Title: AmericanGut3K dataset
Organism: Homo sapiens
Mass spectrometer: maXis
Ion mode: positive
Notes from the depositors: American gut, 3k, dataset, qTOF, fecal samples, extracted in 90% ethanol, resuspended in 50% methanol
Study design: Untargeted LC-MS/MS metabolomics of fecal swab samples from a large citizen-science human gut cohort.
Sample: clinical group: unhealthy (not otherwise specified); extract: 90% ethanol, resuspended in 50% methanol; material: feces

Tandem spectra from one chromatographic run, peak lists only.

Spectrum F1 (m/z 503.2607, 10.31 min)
87.044  41; 140.103  20; 241.106  34; 399.231  30; 417.194  19; 433.364  17; 447.266  18; 457.150  22; 457.278  87; 459.275  26; 465.010  24; 487.270  36; 488.949  23; 496.819  17; 497.809  15; 500.361  16; 500.441  19; 500.992  19; 501.297  24; 501.343  100; 501.509  15

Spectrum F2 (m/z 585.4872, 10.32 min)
85.047  7; 89.057  10; 177.163  6; 227.180  6; 270.918  6; 278.725  13; 306.171  8; 455.981  8; 525.275  9; 564.349  6; 565.432  6; 582.307  5; 582.366  17; 582.461  7; 582.885  16; 583.290  6; 583.353  6; 583.477  7; 583.894  12; 585.489  100

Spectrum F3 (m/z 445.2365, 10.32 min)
83.011  5; 172.034  6; 218.127  5; 226.114  5; 242.039  5; 341.193  4; 353.228  7; 354.678  6; 371.225  4; 390.704  7; 399.231  16; 400.237  7; 442.394  4; 443.297  18; 443.337  33; 445.242  100

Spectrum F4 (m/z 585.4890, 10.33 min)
115.078  7; 121.101  7; 135.074  8; 157.106  9; 177.009  5; 196.128  5; 199.126  5; 393.296  6; 419.114  7; 422.103  10; 500.488  11; 523.521  5; 537.382  7; 538.374  5; 543.355  8; 569.377  5; 582.368  10; 582.860  8; 583.383  18; 583.479  6; 585.484  100

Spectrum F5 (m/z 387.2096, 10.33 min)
151.148  44; 283.160  51; 288.158  46; 339.343  49; 341.201  100; 341.964  59; 358.326  54; 371.228  49; 385.253  90

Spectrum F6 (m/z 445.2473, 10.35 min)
119.976  66; 165.089  30; 168.951  46; 175.134  25; 193.158  38; 228.127  26; 244.180  26; 260.249  37; 275.099  33; 352.671  51; 353.132  21; 353.684  36; 361.190  35; 379.165  26; 390.221  32; 390.697  31; 391.195  35; 399.229  57; 401.243  30; 443.237  31; 443.306  100; 443.333  76

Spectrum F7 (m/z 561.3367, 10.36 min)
85.060  5; 95.085  6; 111.115  5; 157.121  8; 169.126  7; 174.155  6; 245.225  5; 263.239  17; 264.233  11; 281.248  5; 282.278  9; 284.240  7; 310.305  9; 320.018  5; 353.247  6; 458.282  7; 507.318  5; 515.327  5; 559.294  5; 559.380  100; 559.469  5; 559.513  21

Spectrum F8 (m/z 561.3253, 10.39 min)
95.082  5; 97.101  8; 101.094  5; 111.081  6; 124.091  7; 133.104  7; 165.164  8; 167.147  4; 177.163  6; 257.142  4; 263.230  10; 264.241  5; 265.246  7; 281.249  5; 282.280  7; 283.268  9; 300.293  4; 515.322  14; 516.317  5; 559.379  100; 559.525  11; 561.330  64

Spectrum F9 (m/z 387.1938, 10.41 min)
109.065  5; 115.965  3; 211.016  4; 237.151  7; 341.178  6; 371.245  4; 385.220  8; 385.252  16; 385.279  14; 387.200  100

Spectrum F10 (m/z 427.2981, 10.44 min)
85.101  13; 139.079  10; 161.096  8; 190.966  8; 249.121  7; 287.097  8; 361.963  6; 425.203  6; 425.483  9; 427.300  100

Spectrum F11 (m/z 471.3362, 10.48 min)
87.042  5; 137.134  5; 198.967  8; 209.122  8; 230.946  5; 258.092  5; 277.151  7; 425.318  7; 439.374  6; 451.333  6; 468.302  14; 468.389  5; 468.466  7; 469.241  5; 469.340  6; 469.422  14; 471.332  100

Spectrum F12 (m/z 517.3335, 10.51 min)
83.062  8; 98.984  11; 151.109  6; 221.143  4; 299.060  10; 311.746  4; 427.364  4; 430.374  4; 469.448  4; 515.350  100; 517.332  28

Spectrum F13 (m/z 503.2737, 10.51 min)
399.229  23; 417.237  28; 442.401  19; 457.282  100; 459.292  19; 475.252  25; 479.258  17; 500.363  25; 501.347  63
